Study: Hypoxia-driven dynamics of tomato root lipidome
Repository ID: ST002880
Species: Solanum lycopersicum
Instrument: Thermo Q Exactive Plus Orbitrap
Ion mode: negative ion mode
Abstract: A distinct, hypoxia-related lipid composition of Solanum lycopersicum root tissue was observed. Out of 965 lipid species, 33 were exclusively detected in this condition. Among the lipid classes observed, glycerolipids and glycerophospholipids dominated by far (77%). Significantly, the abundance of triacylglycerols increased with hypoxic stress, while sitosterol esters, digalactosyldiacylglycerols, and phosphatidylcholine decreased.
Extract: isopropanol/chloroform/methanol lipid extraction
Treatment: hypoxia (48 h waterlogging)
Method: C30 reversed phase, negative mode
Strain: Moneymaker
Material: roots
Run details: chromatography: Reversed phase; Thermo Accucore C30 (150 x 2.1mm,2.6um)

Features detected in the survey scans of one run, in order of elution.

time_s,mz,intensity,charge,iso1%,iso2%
71,215.1647,1.2e5,-,-,-
71,360.2756,1.1e5,-,-,-
71,341.1606,1.0e5,-,-,-
71,357.0286,1.0e5,-,-,-
71,245.1758,1.0e5,-,-,-
71,287.2228,8.9e4,-,-,-
71,158.9699,7.6e4,-,-,-
71,250.1448,7.4e4,-,-,-
71,351.2180,7.2e4,-,-,-
71,339.2174,7.1e4,-,-,-
72,319.8172,4.4e5,-,-,-
72,265.2874,4.1e5,-,-,-
72,321.8141,3.7e5,-,-,-
72,122.8969,2.9e5,-,-,-
72,194.0816,2.8e5,-,-,-
72,205.8392,2.6e5,-,-,-
72,153.8675,2.4e5,-,-,-
72,293.8696,2.2e5,1,23,-
72,207.8362,2.0e5,-,-,-
72,155.8646,1.9e5,-,-,-
72,169.8626,1.7e5,-,-,-
72,132.8989,1.5e5,-,-,-
72,323.8108,1.3e5,-,-,-
72,113.0231,1.2e5,-,-,-
72,171.8596,1.1e5,-,-,-
72,211.1334,1.1e5,-,-,-
72,428.0697,9.0e4,-,-,-
72,479.2290,8.1e4,-,-,-
72,239.1650,6.8e4,-,-,-
72,411.1480,6.3e4,-,-,-
74,165.8363,4.7e5,-,-,-
74,163.8393,4.6e5,-,-,-
74,369.1531,4.3e5,-,-,-
74,135.8935,3.1e5,-,-,-
74,355.2129,3.1e5,1,15,-
74,170.8323,2.8e5,-,-,-
74,255.8223,2.6e5,-,-,-
74,179.8914,2.3e5,-,-,-
74,168.8353,2.1e5,-,-,-
74,257.8191,2.1e5,-,-,-
74,172.8293,1.6e5,-,-,-
74,239.0668,1.5e5,-,-,-
74,303.9728,1.4e5,-,-,-
74,454.1301,1.3e5,-,-,-
74,278.0254,1.3e5,-,-,-
74,169.8331,1.2e5,-,-,-
74,521.3153,1.2e5,-,-,-
74,397.1481,1.1e5,-,-,-
74,137.8906,1.0e5,-,-,-
74,456.1460,1.0e5,-,-,-
74,549.3432,9.9e4,-,-,-
74,112.9877,9.2e4,-,-,-
74,489.3224,6.9e4,-,-,-
74,293.1398,6.5e4,-,-,-
74,243.0328,5.9e4,-,-,-
75,688.3705,4.7e5,1,50,-
75,237.1494,4.5e5,1,19,-
75,672.3792,2.9e5,1,42,-
75,530.0888,1.8e5,-,-,-
75,552.1752,1.3e5,-,-,-
75,163.8964,1.1e5,-,-,-
75,181.8885,8.4e4,-,-,-
75,132.8666,7.9e4,-,-,-
75,726.3711,7.5e4,-,-,-
77,441.1771,3.0e5,-,-,-
77,539.1100,2.8e5,-,-,-
77,509.1641,2.3e5,1,26,-
77,555.1531,1.2e5,-,-,-
77,395.1712,1.1e5,-,-,-
77,493.1047,1.0e5,-,-,-
77,158.9898,6.6e4,-,-,-
77,440.4890,6.0e4,-,-,-
79,293.2123,1.9e5,-,-,-
79,686.3944,1.8e5,1,30,-
79,112.9800,9.2e4,-,-,-
79,279.1636,8.8e4,-,-,-
79,293.1009,8.0e4,-,-,-
80,100.9245,2.5e5,-,-,-
80,190.9274,1.6e5,-,-,-
80,417.8757,9.9e4,-,-,-
82,277.1446,8.5e4,-,-,-
83,421.2265,8.5e4,-,-,-
83,303.0478,6.6e4,-,-,-
83,481.2020,6.4e4,-,-,-
85,350.0464,3.5e5,1,23,-
85,359.2077,2.6e5,-,-,-
85,379.1407,6.4e4,-,-,-
87,258.0568,9.2e4,-,-,-
88,113.9248,4.4e5,-,-,-
88,146.9223,1.8e5,-,-,-
88,305.0485,1.5e5,-,-,-
88,286.0516,6.0e4,-,-,-
90,257.0487,3.6e5,1,12,-
90,144.9160,6.9e4,-,-,-
91,267.1964,8.6e4,-,-,-
91,440.2242,6.5e4,-,-,-
93,540.1175,2.5e5,1,31,-
93,457.1829,1.6e5,1,26,-
93,235.9258,1.5e5,-,-,-
93,229.1805,7.0e4,-,-,-
95,397.2264,9.9e4,-,-,-
95,115.9592,8.8e4,-,-,-
95,206.9721,6.3e4,-,-,-
96,688.3736,4.1e5,1,37,-
96,562.3149,3.4e5,1,28,-
96,196.9211,1.2e5,-,-,-
96,315.2540,9.7e4,1,25,-
96,475.2661,9.1e4,-,-,-
96,144.9779,7.6e4,-,-,-
98,221.1542,3.7e5,-,-,-
98,316.0619,2.1e5,-,-,-
98,295.2278,2.0e5,1,29,-
98,249.1495,1.6e5,-,-,-
98,312.1721,1.4e5,-,-,-
98,216.8532,8.0e4,-,-,-
98,442.1079,7.1e4,-,-,-
98,436.1198,6.3e4,-,-,-
98,441.1099,6.0e4,-,-,-
101,131.9143,3.9e5,-,-,-
101,130.9277,2.2e5,-,-,-
101,115.8782,9.5e4,-,-,-
102,117.9177,4.3e5,-,-,-
102,474.2624,3.2e5,-,-,-
102,271.0644,2.1e5,-,-,-
104,144.9161,9.9e4,-,-,-
104,116.9232,6.4e4,-,-,-
105,222.1576,6.5e4,-,-,-
106,351.0905,1.7e5,1,23,-
106,102.9305,1.1e5,-,-,-
106,297.1708,9.3e4,-,-,-
107,101.9323,4.8e5,1,9,5
107,100.9245,4.5e5,-,-,-
107,131.9144,4.5e5,-,-,-
107,114.9327,4.0e5,-,-,-
107,160.9173,3.0e5,-,-,-
107,134.9206,1.6e5,-,-,-
107,147.9200,1.4e5,-,-,-
107,101.9227,1.3e5,-,-,-
107,144.9164,1.3e5,-,-,-
107,113.0231,1.1e5,-,-,-
107,194.9291,1.1e5,-,-,-
107,291.1604,1.1e5,-,-,-
107,144.9272,8.7e4,-,-,-
107,146.9377,7.4e4,-,-,-
108,299.1499,1.6e5,1,20,-
108,112.9802,1.0e5,-,-,-
108,380.0931,9.9e4,1,31,-
108,144.8673,8.4e4,-,-,-
109,293.2118,2.0e5,-,-,-
109,115.8792,1.2e5,-,-,-
109,112.9458,9.5e4,-,-,-
109,158.9898,7.4e4,-,-,-
109,158.9098,6.2e4,-,-,-
109,193.9308,7.1e4,-,-,-
110,130.9277,3.0e5,-,-,-
110,228.9937,8.6e4,-,-,-
110,421.2266,7.1e4,-,-,-
110,128.9272,6.5e4,-,-,-
111,353.2004,1.9e5,1,16,-
111,144.8655,1.1e5,-,-,-
111,346.1447,7.0e4,-,-,-
111,116.9314,6.5e4,-,-,-
111,132.9146,5.9e4,-,-,-
112,115.9152,1.2e5,-,-,-
113,100.9245,4.0e5,1,12,-
113,101.9400,3.0e5,-,-,-
113,190.9204,3.0e5,1,17,-
113,191.9188,8.3e4,-,-,-
113,330.0777,6.1e4,-,-,-
114,117.9238,1.6e5,-,-,-
115,507.2727,5.9e4,-,-,-
117,497.1793,1.2e5,-,-,-
117,201.8584,1.2e5,-,-,-
117,182.9877,1.1e5,-,-,-
117,112.9803,9.1e4,-,-,-
118,256.9062,1.2e5,-,-,-
118,144.9796,8.0e4,-,-,-
119,215.8454,7.5e4,-,-,-
119,438.1350,1.1e5,-,-,-
119,197.8558,7.5e4,-,-,-
119,112.9806,7.5e4,-,-,-
120,259.9006,2.7e5,-,-,-
120,326.1877,1.1e5,-,-,-
120,293.0176,5.9e4,-,-,-
121,114.9327,3.9e5,-,-,-
121,187.9258,1.3e5,-,-,-
121,115.9152,1.1e5,-,-,-
121,393.1049,1.0e5,1,21,-
121,198.8637,6.7e4,-,-,-
122,130.9277,2.4e5,-,-,-
122,260.8990,7.1e4,-,-,-
123,526.3149,2.0e5,1,39,-
123,287.9036,9.1e4,-,-,-
124,277.1445,1.3e5,1,20,-
124,171.9460,8.3e4,-,-,-
124,115.8798,8.4e4,-,-,-
125,115.9605,9.3e4,-,-,-
126,100.9245,4.1e5,-,-,-
126,304.8984,2.2e5,-,-,-
126,417.8758,2.1e5,-,-,-
126,200.8508,1.5e5,-,-,-
126,146.9302,1.0e5,-,-,-
128,250.1447,1.6e5,-,-,-
128,148.9379,7.7e4,-,-,-
128,151.9878,6.8e4,-,-,-
129,438.2626,1.9e5,1,24,-
129,144.9169,1.3e5,-,-,-
129,112.9450,7.6e4,-,-,-
129,115.9151,1.0e5,-,-,-
129,163.8963,9.7e4,-,-,-
129,144.9174,9.6e4,-,-,-
131,116.9237,6.6e4,-,-,-
133,100.9245,4.0e5,-,-,-
133,257.9085,3.8e5,-,-,-
133,115.9593,9.9e4,1,13,-
134,571.2887,1.5e5,1,32,-
134,144.9282,1.1e5,-,-,-
134,179.8914,9.3e4,-,-,-
134,115.9604,8.9e4,-,-,-
134,134.8936,3.6e5,-,-,-
134,130.9277,2.2e5,-,-,-
134,115.8798,9.2e4,-,-,-
134,418.8762,7.8e4,-,-,-
135,213.9181,1.3e5,-,-,-
135,115.9154,1.1e5,-,-,-
135,119.9306,6.3e4,-,-,-
136,244.8485,6.8e4,-,-,-
137,144.9173,9.3e4,-,-,-
141,293.8698,6.0e4,-,-,-
142,100.9245,3.5e5,-,-,-
145,299.0956,1.0e5,-,-,-
145,134.9264,6.2e4,-,-,-
145,131.9144,3.8e5,-,-,-
145,115.9152,9.4e4,-,-,-
147,144.8649,9.1e4,1,12,-
148,319.2312,3.1e5,1,23,9
148,144.9167,1.1e5,-,-,-
148,115.8793,8.7e4,-,-,-
148,112.9803,6.9e4,-,-,-
148,112.9457,6.9e4,-,-,-
148,163.9208,6.1e4,-,-,-
150,339.1999,2.6e5,1,22,-
150,113.0231,9.0e4,-,-,-
150,115.9599,8.7e4,1,11,-
150,144.9793,8.7e4,-,-,-
152,483.2729,1.2e5,1,33,-
153,100.9245,3.4e5,-,-,-
153,337.2056,9.9e4,-,-,-
153,144.8656,8.5e4,-,-,-
154,130.9277,2.3e5,-,-,-
154,115.9152,8.8e4,-,-,-
155,115.8788,9.2e4,-,-,-
155,112.9451,7.3e4,-,-,-
155,342.8550,1.3e5,-,-,-
156,117.9177,4.1e5,-,-,-
156,100.9245,3.7e5,-,-,-
156,344.0932,2.6e5,1,20,-
156,160.9344,1.3e5,-,-,-
156,144.9788,9.6e4,-,-,-
156,112.9802,8.2e4,-,-,-
157,585.3044,6.6e4,-,-,-
160,144.9167,1.0e5,-,-,-
160,115.9150,9.5e4,-,-,-
163,241.9133,1.1e5,-,-,-
164,115.9158,7.0e4,-,-,-
165,100.9245,3.8e5,-,-,-
165,174.9254,9.6e4,-,-,-
165,115.8796,7.6e4,-,-,-
165,112.9461,6.9e4,-,-,-
165,114.9327,3.7e5,-,-,-
165,566.3462,2.4e5,1,32,-
165,115.9600,9.6e4,1,12,-
165,115.9153,8.9e4,-,-,-
165,148.9379,7.6e4,-,-,-
166,113.0228,1.0e5,-,-,-
166,112.9803,7.4e4,-,-,-
170,117.9177,4.3e5,-,-,-
170,130.9277,2.4e5,-,-,-
170,148.9177,1.3e5,-,-,-
170,144.9165,1.2e5,-,-,-
170,115.9150,1.1e5,-,-,-
171,381.2317,6.8e4,-,-,-
171,399.1267,6.4e4,-,-,-
174,130.9277,2.5e5,-,-,-
174,478.2938,1.3e5,-,-,-
174,112.9801,8.4e4,-,-,-
175,151.9878,6.9e4,-,-,-
176,144.8666,9.7e4,-,-,-
176,115.9607,6.7e4,-,-,-
176,144.9801,5.9e4,-,-,-
177,572.3840,1.4e5,-,-,-
179,117.9177,4.3e5,-,-,-
179,226.9780,2.2e5,-,-,-
179,444.1245,2.1e5,1,33,-
179,144.9164,1.1e5,-,-,-
179,497.2886,6.2e4,-,-,-
179,473.2824,6.9e4,-,-,-
179,148.9379,6.8e4,-,-,-
180,112.9808,7.6e4,-,-,-
182,114.9327,3.1e5,-,-,-
184,131.9143,3.6e5,-,-,-
185,100.9245,3.7e5,-,-,-
185,484.3315,2.2e5,-,-,-
185,117.9238,1.4e5,-,-,-
185,301.9040,9.2e4,-,-,-
185,115.9605,9.1e4,-,-,-
185,144.9798,7.8e4,-,-,-
186,117.9177,4.1e5,-,-,-
186,119.9230,8.5e4,-,-,-
186,417.8758,2.1e5,-,-,-
187,295.2278,9.6e4,-,-,-
189,418.8762,8.1e4,1,34,-
191,524.2992,7.0e4,1,31,-
194,144.9164,9.5e4,-,-,-
194,115.8799,5.9e4,-,-,-
194,115.9150,7.7e4,-,-,-
195,266.1843,1.1e5,-,-,-
197,134.8937,2.8e5,-,-,-
198,371.8857,8.7e4,-,-,-
198,144.8668,7.6e4,-,-,-
201,134.8934,4.3e5,-,-,-
201,100.9245,3.5e5,-,-,-
201,114.9327,3.2e5,-,-,-
201,130.9277,2.0e5,-,-,-
201,467.2972,1.5e5,-,-,-
201,293.8697,7.2e4,-,-,-
201,146.9222,1.4e5,-,-,-
201,144.8653,8.1e4,-,-,-
202,115.9158,6.8e4,-,-,-
204,117.9177,3.6e5,-,-,-
204,335.9123,7.7e4,-,-,-
205,115.9149,8.4e4,-,-,-
206,115.9152,7.9e4,-,-,-
207,130.9277,2.0e5,-,-,-
209,115.8798,7.3e4,-,-,-
209,144.8669,7.0e4,-,-,-
209,115.9159,6.6e4,-,-,-
211,146.9221,1.6e5,1,19,-
211,147.9200,1.3e5,-,-,-
211,115.9150,9.5e4,-,-,-
211,144.9786,8.7e4,1,13,-
212,114.9327,3.4e5,-,-,-
212,130.9277,2.1e5,-,-,-
212,148.9379,7.6e4,-,-,-
214,112.9802,6.3e4,-,-,-
216,115.9607,6.1e4,-,-,-
216,101.9323,3.4e5,-,-,-
216,131.9144,3.4e5,-,-,-
216,115.8795,9.5e4,-,-,-
217,134.8934,4.1e5,-,-,-
217,117.9177,3.8e5,1,4,-
217,114.9327,3.4e5,-,-,-
217,130.9277,2.2e5,-,-,-
217,144.9164,1.1e5,-,-,-
218,115.8781,7.7e4,-,-,-
218,112.9803,5.9e4,-,-,-
219,100.9245,3.6e5,-,-,-
219,101.9400,2.2e5,-,-,-
219,144.8650,8.6e4,-,-,-
219,115.9157,8.4e4,-,-,-
219,112.9452,6.2e4,-,-,-
219,116.9237,6.1e4,-,-,-
221,131.9144,3.3e5,-,-,-
222,144.8667,7.2e4,-,-,-
223,100.9245,3.6e5,-,-,-
224,134.8933,3.9e5,-,-,-
224,144.8647,6.7e4,-,-,-
224,115.9152,9.6e4,-,-,-
225,144.9171,1.0e5,-,-,-
225,112.9801,6.6e4,-,-,-
227,422.1403,2.8e5,-,-,-
227,244.8485,9.3e4,-,-,-
228,377.1426,1.0e5,1,29,-
229,423.1428,7.9e4,1,18,-
232,113.0228,9.9e4,-,-,-
232,115.9594,8.6e4,-,-,-
232,100.9245,3.8e5,-,-,-
232,271.2280,3.6e5,1,20,-
232,147.9200,1.4e5,-,-,-
235,144.8660,8.4e4,-,-,-
235,115.8783,7.9e4,-,-,-
235,112.9802,6.3e4,-,-,-
235,128.9272,6.3e4,-,-,-
236,130.9277,2.3e5,-,-,-
236,144.9164,1.1e5,-,-,-
236,115.9151,9.2e4,-,-,-
240,115.9601,8.9e4,-,-,-
240,144.9792,8.3e4,1,12,-
242,117.9177,3.7e5,-,-,-
242,101.9323,3.1e5,-,-,-
242,114.9327,3.1e5,-,-,-
242,737.3968,1.3e5,1,41,18
242,115.8789,9.3e4,-,-,-
242,100.9245,3.5e5,-,-,-
242,144.8659,8.3e4,-,-,-
243,101.9400,2.1e5,-,-,-
243,128.9272,6.8e4,-,-,-
243,112.9452,6.2e4,-,-,-
243,118.9314,6.6e4,-,-,-
244,115.9604,7.9e4,-,-,-
